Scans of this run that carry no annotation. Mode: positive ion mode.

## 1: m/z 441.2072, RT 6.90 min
131.0496; 18 / 159.0836; 14 / 183.0799; 16 / 187.0371; 21 / 189.0520; 53 / 190.0560; 15 / 195.0898; 11 / 203.0665; 19 / 255.1025; 11 / 267.1062; 11 / 309.1476; 37 / 402.0657; 15 / 419.1322; 11 / 441.2054; 100

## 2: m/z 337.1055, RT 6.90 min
188.0694; 4 / 201.2179; 4 / 205.0869; 4 / 216.8926; 4 / 278.0929; 5 / 290.8958; 4 / 296.2560; 8 / 312.9392; 5 / 314.0345; 6 / 319.2827; 8 / 324.0262; 4 / 330.3463; 5 / 335.1259; 4 / 337.1043; 100

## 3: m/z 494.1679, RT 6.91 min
191.1038; 4 / 251.0676; 13 / 265.0825; 88 / 266.0849; 15 / 274.0769; 5 / 356.8922; 3 / 364.8736; 3 / 382.1944; 3 / 431.1302; 3 / 456.0937; 5 / 479.1039; 3 / 487.9835; 5 / 491.1852; 15 / 494.1644; 100

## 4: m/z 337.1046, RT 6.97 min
213.9586; 8 / 218.9420; 6 / 229.0835; 7 / 247.0709; 6 / 270.0323; 7 / 276.9215; 6 / 280.1263; 6 / 308.8974; 9 / 313.3853; 6 / 317.0741; 8 / 325.1526; 8 / 326.9659; 7 / 335.1248; 17 / 337.1052; 100

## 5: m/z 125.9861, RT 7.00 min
84.9598; 100 / 102.9713; 25 / 109.0819; 7 / 116.9879; 8 / 123.0249; 4

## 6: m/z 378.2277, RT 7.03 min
93.0695; 11 / 189.0541; 46 / 231.1046; 41 / 232.1047; 12 / 303.7325; 11 / 333.1658; 18 / 335.1268; 100 / 336.1249; 22 / 337.1372; 17 / 353.1505; 12 / 354.1500; 10 / 368.8687; 11 / 374.8619; 11 / 378.2262; 29

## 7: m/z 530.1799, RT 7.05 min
283.1738; 5 / 298.0759; 7 / 300.0903; 10 / 322.1066; 6 / 354.1285; 10 / 428.0781; 7 / 470.1577; 5 / 472.1028; 9 / 474.1221; 16 / 484.1330; 6 / 497.1962; 5 / 514.1470; 5 / 528.3749; 28 / 530.1820; 100

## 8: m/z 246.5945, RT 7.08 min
88.9117; 22 / 131.0440; 17 / 144.0964; 19 / 163.0326; 18 / 177.0636; 21 / 179.0564; 19 / 183.0200; 22 / 189.0519; 100 / 196.1166; 19 / 205.0526; 19 / 228.9445; 26 / 230.9293; 18 / 234.0792; 22 / 239.0672; 19

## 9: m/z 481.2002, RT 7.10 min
200.1066; 7 / 203.0765; 6 / 251.0682; 25 / 265.0820; 20 / 269.0730; 9 / 327.8797; 8 / 372.8705; 6 / 390.3381; 6 / 401.7813; 6 / 433.1241; 7 / 434.2118; 7 / 440.5279; 6 / 468.6535; 7 / 481.1993; 100

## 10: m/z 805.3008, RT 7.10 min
202.9950; 5 / 227.0212; 7 / 251.0667; 8 / 258.0895; 6 / 265.0837; 12 / 283.0931; 5 / 493.1631; 100 / 494.1683; 42 / 495.1589; 8 / 500.3842; 5 / 538.4968; 7 / 710.3905; 5 / 742.5403; 5 / 764.7261; 5

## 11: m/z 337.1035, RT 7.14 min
105.0679; 78 / 179.0711; 63 / 183.0789; 100 / 188.9656; 66 / 200.1751; 61 / 207.0692; 76 / 221.1167; 95 / 221.9329; 83 / 227.1353; 73 / 278.8688; 71 / 294.9211; 88 / 306.0897; 80 / 327.1268; 71 / 335.1207; 83

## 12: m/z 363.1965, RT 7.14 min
143.0150; 41 / 195.0353; 9 / 203.0385; 29 / 218.0271; 12 / 232.0432; 10 / 233.0498; 34 / 243.1746; 23 / 261.1792; 9 / 264.0696; 70 / 310.9340; 10 / 337.0715; 100 / 338.0811; 13 / 349.2129; 10 / 363.1935; 19

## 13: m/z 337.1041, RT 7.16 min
145.1018; 6 / 207.2391; 8 / 234.9282; 6 / 240.9057; 7 / 248.9488; 6 / 271.1321; 6 / 272.8981; 6 / 276.0580; 6 / 305.0906; 12 / 309.1010; 7 / 310.0709; 10 / 311.9795; 9 / 335.1888; 7 / 337.1023; 100

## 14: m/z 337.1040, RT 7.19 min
158.1031; 7 / 170.0908; 7 / 216.0737; 8 / 243.1007; 7 / 270.8817; 8 / 281.8869; 7 / 290.8979; 8 / 294.9196; 14 / 303.7266; 8 / 305.6793; 9 / 306.1689; 8 / 310.3789; 8 / 325.0831; 7 / 337.1062; 100

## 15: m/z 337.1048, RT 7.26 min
98.9763; 22 / 119.0934; 15 / 123.1262; 15 / 148.1196; 18 / 159.0342; 18 / 177.0439; 30 / 184.8388; 18 / 195.0533; 31 / 200.0969; 14 / 282.0801; 13 / 297.8987; 18 / 314.6826; 23 / 323.6916; 23 / 337.1052; 100

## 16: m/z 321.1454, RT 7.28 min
174.9480; 8 / 203.0800; 7 / 238.0735; 10 / 243.2277; 7 / 255.1223; 7 / 256.9156; 7 / 279.9194; 8 / 281.0788; 18 / 294.1547; 8 / 296.1931; 10 / 297.6931; 6 / 299.0867; 11 / 319.2292; 14 / 321.1491; 100

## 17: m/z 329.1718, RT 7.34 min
155.0797; 8 / 162.0678; 8 / 181.0364; 9 / 185.0598; 9 / 196.0466; 11 / 212.0476; 11 / 227.0713; 19 / 239.0706; 15 / 255.0652; 17 / 271.0961; 29 / 285.1165; 10 / 310.6644; 10 / 327.1592; 84 / 329.1738; 100

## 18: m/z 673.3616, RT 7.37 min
247.0768; 11 / 295.2404; 15 / 309.1497; 10 / 409.2057; 11 / 467.2487; 19 / 497.2887; 10 / 500.2746; 12 / 571.2954; 11 / 587.3190; 11 / 611.3920; 24 / 613.4000; 12 / 627.3695; 31 / 653.2543; 10 / 673.3616; 100

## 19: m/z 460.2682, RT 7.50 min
128.0621; 10 / 229.0883; 18 / 255.1086; 10 / 313.1183; 11 / 335.2625; 24 / 336.2497; 11 / 350.2041; 11 / 351.1919; 13 / 355.1918; 27 / 370.1791; 9 / 397.1960; 54 / 411.0607; 11 / 415.2094; 100 / 441.4794; 12

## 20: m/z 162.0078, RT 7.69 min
81.0681; 33 / 91.0379; 18 / 105.0720; 23 / 106.9180; 23 / 117.9793; 23 / 119.0840; 42 / 130.9971; 19 / 139.9814; 25 / 142.9846; 57 / 143.9955; 95 / 144.9906; 46 / 156.0314; 26 / 159.0358; 20 / 162.0092; 100

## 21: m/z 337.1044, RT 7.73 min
98.9828; 13 / 134.0614; 48 / 200.1503; 14 / 267.1432; 12 / 280.8810; 14 / 287.0576; 12 / 303.3094; 16 / 306.1826; 16 / 312.9125; 12 / 315.1940; 12 / 318.1302; 12 / 324.1166; 14 / 335.1242; 33 / 337.1045; 100

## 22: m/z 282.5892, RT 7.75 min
153.0731; 3 / 155.0802; 4 / 175.0402; 3 / 177.0492; 7 / 189.0579; 3 / 210.0669; 14 / 262.0768; 39 / 262.3025; 3 / 269.9152; 3 / 271.0303; 4 / 271.0790; 100 / 272.0826; 11 / 280.0836; 29 / 281.0844; 8

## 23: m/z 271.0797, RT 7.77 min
159.0392; 12 / 177.0442; 5 / 182.0705; 5 / 183.0866; 6 / 186.0575; 11 / 189.0588; 5 / 194.0788; 5 / 210.0664; 11 / 237.0305; 5 / 254.2473; 5 / 262.0725; 28 / 263.0716; 7 / 265.0634; 6 / 271.0809; 100

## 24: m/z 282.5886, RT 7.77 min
177.0475; 4 / 210.0675; 7 / 225.0918; 4 / 262.0757; 30 / 271.0803; 100 / 272.0778; 8 / 280.0857; 29

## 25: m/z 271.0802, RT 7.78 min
155.0850; 5 / 165.0743; 5 / 177.0466; 6 / 181.0725; 5 / 209.0540; 5 / 210.0686; 12 / 211.0767; 6 / 225.0919; 7 / 255.0654; 5 / 257.0447; 4 / 262.0780; 34 / 263.0753; 7 / 269.0831; 4 / 271.0772; 100

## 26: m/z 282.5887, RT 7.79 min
168.0448; 5 / 177.0483; 6 / 189.0534; 5 / 210.0684; 3 / 225.0906; 4 / 262.0757; 31 / 271.0805; 100 / 272.0837; 9 / 280.0858; 44

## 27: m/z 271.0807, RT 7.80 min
152.0632; 6 / 159.0374; 6 / 168.0463; 6 / 177.0522; 9 / 182.0720; 5 / 183.0783; 7 / 189.0594; 8 / 210.0648; 9 / 211.0725; 7 / 225.0940; 11 / 259.0765; 5 / 262.0745; 32 / 263.0761; 11 / 271.0795; 100

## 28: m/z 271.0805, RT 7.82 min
177.0488; 5 / 181.0647; 5 / 182.0650; 8 / 186.0596; 5 / 187.0328; 4 / 191.0045; 5 / 229.0304; 5 / 242.0674; 9 / 258.0757; 5 / 262.0730; 20 / 263.0270; 5 / 263.0750; 5 / 265.0626; 6 / 271.0822; 100

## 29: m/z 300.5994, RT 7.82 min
177.0484; 5 / 182.0736; 8 / 183.0810; 6 / 210.0656; 7 / 211.0727; 4 / 225.0907; 5 / 243.0974; 4 / 251.0645; 5 / 262.0760; 30 / 271.0808; 35 / 280.0847; 54 / 287.0893; 6 / 289.0900; 100 / 298.0945; 4

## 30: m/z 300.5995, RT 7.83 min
155.0864; 3 / 165.0699; 4 / 168.0454; 4 / 186.0528; 5 / 262.0775; 37 / 264.0750; 4 / 271.0821; 30 / 280.0870; 30 / 280.3000; 3 / 287.0896; 10 / 289.0907; 100

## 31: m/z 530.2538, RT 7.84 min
131.0494; 9 / 189.0550; 100 / 190.0608; 14 / 203.0698; 22 / 217.0867; 9 / 255.0987; 10 / 283.1360; 28 / 284.1364; 9 / 309.1493; 6 / 485.1943; 85 / 486.2056; 25 / 487.1923; 6 / 528.1614; 7 / 530.2516; 6

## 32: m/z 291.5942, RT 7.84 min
155.0816; 8 / 165.0757; 8 / 168.0419; 10 / 210.0697; 9 / 225.0881; 11 / 251.0695; 9 / 262.0749; 34 / 271.0786; 34 / 272.0749; 10 / 275.0021; 8 / 279.0688; 8 / 280.0873; 31 / 281.1026; 7 / 289.0899; 100

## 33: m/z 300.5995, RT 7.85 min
182.0703; 6 / 210.0645; 3 / 225.0919; 3 / 262.0746; 23 / 271.0805; 36 / 280.0869; 40 / 287.0912; 12 / 289.0912; 100 / 298.0906; 4

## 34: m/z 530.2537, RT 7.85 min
131.0506; 13 / 189.0547; 77 / 203.0695; 19 / 243.1024; 12 / 255.0991; 9 / 258.0779; 15 / 283.1283; 26 / 286.0722; 21 / 287.0771; 17 / 363.0832; 9 / 485.1934; 100 / 486.1989; 23 / 528.1712; 46 / 530.2592; 18

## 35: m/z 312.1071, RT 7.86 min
149.0618; 31 / 211.0738; 49 / 243.1001; 88 / 251.0677; 46 / 257.0814; 36 / 262.0742; 59 / 271.0822; 66 / 278.0569; 53 / 279.0667; 32 / 285.1322; 33 / 288.0741; 100 / 289.0925; 41 / 291.1142; 45 / 310.3035; 36

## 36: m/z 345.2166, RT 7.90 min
85.0639; 47 / 99.0048; 56 / 109.0997; 93 / 163.0806; 49 / 189.0540; 69 / 190.0286; 47 / 233.0850; 100 / 249.9311; 47 / 251.0673; 54 / 272.1605; 53 / 327.2018; 61 / 332.1983; 49 / 341.0784; 54 / 343.2238; 58

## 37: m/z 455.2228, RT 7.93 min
159.0431; 11 / 159.0807; 75 / 173.0972; 17 / 189.0544; 100 / 197.0965; 20 / 203.0706; 22 / 229.0874; 41 / 253.1618; 14 / 267.1066; 12 / 309.1484; 53 / 333.1076; 21 / 347.1287; 13 / 359.1273; 18 / 455.2211; 48

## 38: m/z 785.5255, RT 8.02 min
159.0329; 14 / 163.1482; 13 / 177.0432; 22 / 195.0532; 21 / 235.0846; 19 / 279.1135; 13 / 319.1435; 15 / 361.2046; 16 / 379.2154; 100 / 380.2198; 23 / 463.2706; 14 / 481.2833; 21 / 683.4542; 13 / 785.5199; 12

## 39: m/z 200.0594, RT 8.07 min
119.0789; 9 / 141.0229; 28 / 159.0311; 27 / 168.1300; 13 / 175.9785; 13 / 176.0124; 13 / 176.9925; 10 / 177.0453; 100 / 189.9653; 9 / 193.9801; 12 / 194.9743; 9 / 195.0212; 9 / 195.0550; 54 / 195.8662; 10

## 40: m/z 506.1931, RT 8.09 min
107.0848; 8 / 159.0552; 6 / 195.0550; 5 / 203.1840; 11 / 204.1862; 4 / 235.0802; 6 / 264.0985; 6 / 265.0856; 33 / 331.6919; 5 / 337.2769; 5 / 379.2159; 13 / 380.2186; 12 / 421.2135; 6 / 506.1940; 100

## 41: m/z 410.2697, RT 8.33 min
121.0280; 19 / 136.0715; 4 / 164.0718; 20 / 180.0663; 67 / 248.1305; 8 / 271.0876; 4 / 330.3957; 4 / 349.1367; 6 / 364.6790; 5 / 367.1547; 7 / 384.6609; 5 / 385.1557; 6 / 408.1431; 5 / 410.2704; 100

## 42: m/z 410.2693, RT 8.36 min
121.0296; 13 / 122.0316; 2 / 161.1293; 3 / 164.0719; 21 / 165.0729; 4 / 180.0651; 72 / 181.0703; 5 / 204.1747; 3 / 248.1280; 5 / 342.2079; 3 / 349.1372; 4 / 388.8856; 3 / 408.1740; 2 / 410.2679; 100

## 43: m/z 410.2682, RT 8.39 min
121.0306; 37 / 164.0695; 22 / 173.0631; 16 / 180.0646; 67 / 181.0671; 27 / 200.0649; 15 / 229.1072; 16 / 248.1277; 17 / 279.8846; 16 / 295.1677; 15 / 350.8666; 22 / 352.8754; 23 / 381.8612; 19 / 410.2699; 100

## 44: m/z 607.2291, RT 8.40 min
217.1707; 4 / 248.9202; 4 / 345.2339; 5 / 365.1385; 75 / 366.1425; 13 / 456.1635; 5 / 505.1562; 11 / 532.0421; 4 / 535.9390; 5 / 545.7961; 5 / 551.9842; 4 / 569.1490; 4 / 605.4212; 24 / 607.2314; 100

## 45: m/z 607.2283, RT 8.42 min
176.0845; 5 / 193.1660; 4 / 284.0450; 5 / 352.1193; 5 / 365.1360; 66 / 366.1336; 17 / 385.1126; 5 / 505.1684; 8 / 507.3943; 5 / 520.8052; 5 / 569.1627; 6 / 587.1583; 5 / 605.4120; 10 / 607.2313; 100

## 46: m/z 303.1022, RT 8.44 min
145.0906; 8 / 147.1194; 10 / 160.0393; 8 / 236.9138; 8 / 242.0560; 9 / 243.0483; 7 / 256.0555; 10 / 263.0665; 14 / 269.9352; 8 / 271.0811; 38 / 280.0871; 68 / 281.2028; 7 / 289.0914; 100 / 297.9850; 11

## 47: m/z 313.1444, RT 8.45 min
193.8746; 18 / 214.0601; 21 / 215.0346; 17 / 233.9701; 15 / 239.0952; 15 / 251.0683; 17 / 253.1197; 16 / 253.9169; 15 / 257.0817; 100 / 261.0677; 15 / 288.0737; 30 / 290.8954; 30 / 294.9234; 15 / 300.0126; 15

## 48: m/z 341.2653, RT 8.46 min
107.0857; 4 / 234.0781; 5 / 248.9397; 4 / 260.1702; 5 / 278.0817; 5 / 284.0674; 4 / 287.0376; 4 / 287.0677; 6 / 311.1053; 4 / 316.0167; 4 / 325.1188; 4 / 325.3694; 4 / 338.0990; 6 / 341.2663; 100

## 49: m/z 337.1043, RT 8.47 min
131.0085; 9 / 198.0516; 9 / 211.9441; 8 / 236.0972; 8 / 242.2082; 14 / 259.9020; 8 / 267.1337; 7 / 292.9323; 8 / 299.9080; 7 / 301.2914; 11 / 324.3844; 10 / 326.1294; 8 / 327.1120; 13 / 337.1044; 100

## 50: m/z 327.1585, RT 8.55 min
99.1162; 11 / 167.0804; 13 / 198.1049; 12 / 199.0747; 12 / 211.0451; 12 / 215.0666; 13 / 225.0432; 12 / 235.9020; 12 / 241.0477; 25 / 263.9258; 14 / 272.1264; 15 / 297.1172; 17 / 314.0905; 19 / 327.1627; 100

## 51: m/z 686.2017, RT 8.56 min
464.0941; 1 / 470.1618; 2 / 494.1605; 2 / 534.1135; 2 / 538.1514; 18 / 539.1514; 4 / 540.1572; 2 / 566.1479; 7 / 567.1438; 3 / 655.1752; 1 / 658.1154; 2 / 658.2111; 25 / 659.2148; 8 / 686.2021; 100

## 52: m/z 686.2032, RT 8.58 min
201.0588; 2 / 410.1376; 2 / 480.1089; 2 / 495.1213; 2 / 508.0955; 2 / 521.1438; 2 / 538.1488; 14 / 539.1569; 5 / 566.1440; 5 / 658.2084; 14 / 659.2064; 6 / 660.2037; 2 / 668.1816; 2 / 686.2003; 100

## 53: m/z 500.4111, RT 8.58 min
100.0761; 6 / 137.1302; 5 / 187.1480; 5 / 205.0524; 6 / 243.0686; 5 / 243.1008; 13 / 257.2245; 6 / 259.0960; 29 / 324.2440; 5 / 423.3589; 7 / 441.3717; 5 / 443.9803; 5 / 446.8173; 6 / 500.4098; 100

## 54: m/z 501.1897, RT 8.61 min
139.1120; 10 / 163.1555; 14 / 189.0044; 12 / 189.1592; 16 / 190.0549; 10 / 217.0893; 15 / 243.0722; 12 / 243.1007; 47 / 244.1000; 13 / 258.3218; 10 / 259.0974; 100 / 396.8756; 10 / 499.3667; 11 / 501.1859; 17

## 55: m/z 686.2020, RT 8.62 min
395.1056; 4 / 424.0698; 4 / 441.1337; 5 / 494.0790; 6 / 538.1501; 21 / 539.1602; 6 / 566.1426; 8 / 567.1596; 8 / 627.4016; 4 / 628.1603; 5 / 655.1860; 5 / 658.2058; 14 / 659.2119; 5 / 686.2034; 100

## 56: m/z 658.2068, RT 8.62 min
247.0783; 6 / 273.0590; 6 / 402.8610; 6 / 403.1872; 23 / 404.1882; 7 / 419.1365; 7 / 468.1037; 7 / 504.7156; 6 / 524.1823; 7 / 538.1501; 15 / 552.9894; 6 / 613.7904; 6 / 655.3381; 10 / 658.2067; 100

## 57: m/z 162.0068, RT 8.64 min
79.0562; 20 / 81.0695; 34 / 91.0562; 29 / 105.0693; 100 / 107.0844; 41 / 119.0869; 49 / 120.0922; 26 / 129.0527; 14 / 133.1004; 36 / 139.9765; 22 / 142.0343; 29 / 144.0932; 24

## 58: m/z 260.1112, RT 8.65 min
175.0698; 20 / 189.0532; 26 / 199.9347; 24 / 205.0245; 25 / 205.0507; 90 / 217.0438; 40 / 218.0499; 37 / 221.7471; 26 / 225.1340; 23 / 227.0667; 56 / 229.0475; 100 / 229.0871; 24 / 231.0665; 26 / 243.0726; 33

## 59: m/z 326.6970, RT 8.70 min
147.1193; 19 / 159.0336; 17 / 177.0435; 54 / 195.0520; 47 / 239.0733; 29 / 258.1352; 21 / 271.0978; 28 / 273.1618; 23 / 279.1619; 23 / 281.9162; 17 / 306.1838; 100 / 306.6854; 17 / 315.1967; 19 / 315.6990; 17

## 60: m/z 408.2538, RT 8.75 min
121.0273; 18 / 122.9776; 9 / 152.0647; 9 / 177.0457; 15 / 182.0490; 13 / 195.0550; 9 / 246.1096; 27 / 282.0485; 8 / 294.0036; 8 / 311.1227; 8 / 326.9011; 9 / 332.8307; 8 / 369.8597; 9 / 408.2519; 100

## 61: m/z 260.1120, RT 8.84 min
177.0542; 18 / 189.0500; 18 / 189.0748; 18 / 205.0488; 41 / 209.0511; 15 / 219.0849; 31 / 227.0704; 39 / 228.0901; 100 / 229.0490; 31 / 232.0646; 15 / 237.0966; 61 / 246.1089; 20 / 249.1070; 45 / 258.1099; 45

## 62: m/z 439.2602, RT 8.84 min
400.1859; 10 / 403.1896; 5 / 409.1873; 100 / 409.6871; 39 / 410.1876; 17 / 418.1890; 22 / 418.6951; 10 / 421.1969; 6

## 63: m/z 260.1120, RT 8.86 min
174.0305; 16 / 205.0491; 30 / 214.0934; 21 / 217.0486; 26 / 217.0803; 16 / 219.0874; 19 / 220.0549; 20 / 228.0930; 99 / 229.0475; 19 / 236.0798; 16 / 237.0967; 100 / 239.0876; 25 / 249.1062; 56 / 258.1179; 23

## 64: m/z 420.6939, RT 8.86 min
400.1821; 7 / 400.6841; 6 / 409.1840; 100 / 409.6876; 43 / 410.1872; 8 / 410.6922; 3 / 418.1917; 24 / 418.6933; 9 / 420.6975; 5

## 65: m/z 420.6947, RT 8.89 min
189.0528; 15 / 318.0725; 11 / 331.3843; 13 / 377.1398; 9 / 378.4278; 9 / 400.1136; 11 / 400.1771; 11 / 409.0912; 10 / 409.1441; 9 / 409.1874; 100 / 409.6893; 65 / 418.1927; 10 / 418.6883; 23 / 419.1613; 36

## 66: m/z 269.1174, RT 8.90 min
167.0882; 14 / 198.0663; 17 / 200.0552; 21 / 202.0803; 21 / 206.0511; 17 / 212.1423; 18 / 214.0954; 18 / 219.0834; 23 / 220.7691; 21 / 228.0947; 100 / 237.0941; 81 / 249.1076; 38 / 258.1133; 16 / 260.1107; 40

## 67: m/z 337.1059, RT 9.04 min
97.0656; 12 / 117.0660; 18 / 158.0124; 21 / 172.0431; 11 / 212.1336; 13 / 246.9050; 12 / 296.3344; 17 / 299.1490; 15 / 300.8745; 17 / 303.9430; 17 / 307.9852; 12 / 308.9074; 22 / 310.8459; 15 / 337.1021; 100

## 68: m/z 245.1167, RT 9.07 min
103.0558; 9 / 136.0415; 11 / 159.0142; 13 / 170.9607; 9 / 178.0482; 9 / 187.0356; 13 / 189.0534; 17 / 204.0227; 9 / 210.0793; 10 / 210.9402; 11 / 212.1518; 9 / 218.0546; 10 / 221.1521; 12 / 245.1140; 100

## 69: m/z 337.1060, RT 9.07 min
121.1030; 14 / 173.0981; 11 / 175.1527; 10 / 195.0516; 11 / 232.8508; 10 / 234.8998; 11 / 263.8681; 11 / 272.9166; 9 / 285.1119; 11 / 295.9099; 11 / 304.0737; 13 / 317.1744; 14 / 320.8733; 13 / 337.1039; 100

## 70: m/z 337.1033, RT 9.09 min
163.0379; 8 / 202.0602; 8 / 203.0235; 11 / 226.9671; 13 / 249.0814; 11 / 249.8993; 12 / 281.8933; 9 / 299.8801; 16 / 303.9096; 9 / 308.9089; 12 / 309.9125; 12 / 312.9059; 9 / 319.2838; 12 / 337.1055; 100

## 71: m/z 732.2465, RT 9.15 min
346.8381; 3 / 468.1398; 6 / 495.1653; 5 / 499.2849; 3 / 511.1608; 8 / 512.1547; 5 / 538.1395; 7 / 566.1526; 4 / 626.1826; 4 / 658.2197; 18 / 659.2120; 13 / 660.2008; 4 / 686.1959; 6 / 732.2451; 100

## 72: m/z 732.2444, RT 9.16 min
129.0570; 7 / 170.9550; 10 / 197.0419; 7 / 268.1089; 7 / 352.8192; 7 / 381.2732; 7 / 475.7841; 8 / 505.7540; 7 / 511.1613; 14 / 512.1677; 12 / 566.1386; 9 / 658.2126; 18 / 659.2075; 12 / 732.2375; 100

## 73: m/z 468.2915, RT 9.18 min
131.0239; 8 / 169.0865; 8 / 181.0892; 9 / 196.1124; 32 / 206.0929; 10 / 252.1738; 100 / 253.1805; 10 / 333.1067; 9 / 340.1833; 8 / 400.1735; 8 / 409.8732; 8 / 412.2202; 48 / 437.8342; 7 / 468.2933; 54

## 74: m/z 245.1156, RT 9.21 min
97.9889; 11 / 131.0015; 10 / 180.0877; 14 / 181.1676; 12 / 182.0361; 12 / 188.9581; 12 / 189.0535; 18 / 190.0539; 15 / 203.1357; 23 / 212.1393; 22 / 214.8071; 11 / 215.0674; 15 / 231.1051; 11 / 245.1138; 100

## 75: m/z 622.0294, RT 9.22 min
204.9682; 11 / 221.0701; 7 / 279.0695; 9 / 337.1174; 8 / 351.9574; 11 / 365.8044; 9 / 379.2003; 10 / 476.7816; 8 / 501.2935; 14 / 504.5591; 9 / 553.4703; 13 / 554.2656; 9 / 565.3815; 10 / 622.0320; 100

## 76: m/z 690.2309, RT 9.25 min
233.0832; 10 / 284.0559; 8 / 296.0542; 5 / 310.1067; 23 / 322.0742; 5 / 323.0748; 5 / 324.0894; 16 / 338.1037; 51 / 339.1045; 30 / 340.1223; 9 / 352.1301; 11 / 353.1314; 5 / 644.1464; 4 / 690.2332; 100

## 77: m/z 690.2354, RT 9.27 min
231.0715; 5 / 233.0793; 7 / 283.0484; 3 / 284.0558; 18 / 310.1090; 27 / 311.1143; 3 / 322.1080; 3 / 324.0871; 12 / 337.1057; 4 / 338.1040; 51 / 339.1065; 22 / 340.1164; 12 / 352.1267; 5 / 690.2306; 100

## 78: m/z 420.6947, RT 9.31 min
175.0328; 3 / 271.0936; 3 / 332.1201; 34 / 341.1233; 100 / 342.1268; 11 / 345.0686; 3 / 350.1298; 46 / 351.1335; 3 / 353.1335; 5 / 359.1322; 5 / 366.1527; 3 / 375.1582; 5 / 387.1111; 6 / 388.1127; 3

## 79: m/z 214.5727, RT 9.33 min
143.0241; 10 / 145.0206; 11 / 149.0061; 10 / 152.0321; 9 / 163.0909; 10 / 164.0250; 10 / 169.9513; 13 / 174.0240; 10 / 175.0394; 9 / 176.0359; 11 / 194.0621; 9 / 203.0652; 100 / 212.0702; 61 / 213.0544; 9

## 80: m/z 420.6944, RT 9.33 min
257.0819; 3 / 265.0863; 3 / 332.1190; 33 / 341.1225; 100 / 342.1266; 7 / 350.1285; 36 / 353.1274; 5 / 387.1152; 4 / 419.1622; 7

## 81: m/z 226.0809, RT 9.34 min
131.0010; 47 / 149.0106; 57 / 162.0053; 21 / 167.0211; 30 / 175.0346; 16 / 178.9963; 13 / 194.0522; 15 / 202.9973; 13 / 203.0687; 24 / 203.1323; 57 / 207.1309; 14 / 212.0717; 30 / 212.1350; 100 / 221.1505; 19

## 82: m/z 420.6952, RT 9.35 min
237.0921; 3 / 313.1421; 4 / 321.1119; 4 / 332.1138; 32 / 341.1230; 100 / 341.2789; 4 / 342.1292; 5 / 350.1298; 47 / 351.1284; 5 / 352.1883; 3 / 353.1306; 6 / 359.1259; 4 / 387.1142; 5 / 419.1534; 7

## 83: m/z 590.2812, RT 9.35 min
313.1427; 17 / 332.1199; 33 / 341.1218; 92 / 342.1263; 20 / 350.1284; 21 / 387.1136; 27 / 488.1866; 100 / 488.6804; 34 / 522.2224; 57 / 522.7189; 38 / 556.2443; 34 / 556.7516; 27 / 557.2647; 28 / 590.2787; 18

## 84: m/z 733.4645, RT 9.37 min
257.0787; 5 / 313.1442; 23 / 314.1487; 5 / 334.1152; 19 / 335.1279; 42 / 336.1343; 10 / 353.2630; 11 / 354.2712; 4 / 403.1882; 100 / 404.1904; 23 / 405.1926; 7 / 531.2964; 7 / 550.3751; 4 / 730.3297; 4

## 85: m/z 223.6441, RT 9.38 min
84.9610; 27 / 109.1007; 26 / 156.9785; 41 / 159.9543; 31 / 160.9855; 33 / 167.0183; 46 / 170.1241; 33 / 179.1275; 88 / 188.1350; 61 / 190.1317; 100 / 197.1339; 35 / 199.1436; 56 / 212.1371; 67 / 218.0729; 56

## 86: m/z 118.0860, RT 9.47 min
95.0151; 6 / 118.0853; 100

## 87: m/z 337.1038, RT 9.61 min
191.0292; 7 / 242.9212; 5 / 256.1096; 5 / 268.9804; 5 / 269.1205; 5 / 284.9010; 5 / 290.1579; 7 / 292.8943; 5 / 306.2091; 6 / 312.8901; 8 / 315.1092; 24 / 323.1742; 6 / 329.8948; 5 / 337.1059; 100

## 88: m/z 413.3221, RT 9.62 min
139.1113; 4 / 146.0780; 4 / 195.0155; 5 / 271.8529; 5 / 275.0532; 4 / 328.0768; 5 / 339.8579; 6 / 358.2238; 4 / 394.2315; 13 / 394.4285; 4 / 403.2343; 12 / 403.7472; 9 / 406.9687; 5 / 413.3236; 100

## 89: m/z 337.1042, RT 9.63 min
142.1192; 9 / 161.1370; 14 / 179.1452; 7 / 195.0864; 15 / 219.9659; 12 / 231.8594; 9 / 251.9260; 12 / 283.0187; 13 / 296.8845; 11 / 304.1488; 8 / 308.2476; 7 / 315.9197; 9 / 335.1655; 11 / 337.1047; 100

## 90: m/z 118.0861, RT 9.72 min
78.9867; 5 / 92.9512; 4 / 94.9437; 8 / 118.0845; 100

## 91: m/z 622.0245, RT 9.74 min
158.1219; 63 / 206.2035; 57 / 251.2518; 72 / 308.9354; 61 / 309.9455; 59 / 363.2128; 82 / 381.2158; 72 / 398.0220; 57 / 429.2673; 59 / 455.9990; 67 / 459.1859; 59 / 462.7778; 67 / 598.9813; 100 / 618.8630; 67

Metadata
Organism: Citrus sinensis
Acquired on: maXis 4G
Preparation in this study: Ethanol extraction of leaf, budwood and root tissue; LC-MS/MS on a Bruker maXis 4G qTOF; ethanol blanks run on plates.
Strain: Parson Brown scion
Setting: orchard grove
Extract: ethanol
Genotype: rootstock Sour Orange
Health: Sick
Material: Roots
Disease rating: 3.5
Study: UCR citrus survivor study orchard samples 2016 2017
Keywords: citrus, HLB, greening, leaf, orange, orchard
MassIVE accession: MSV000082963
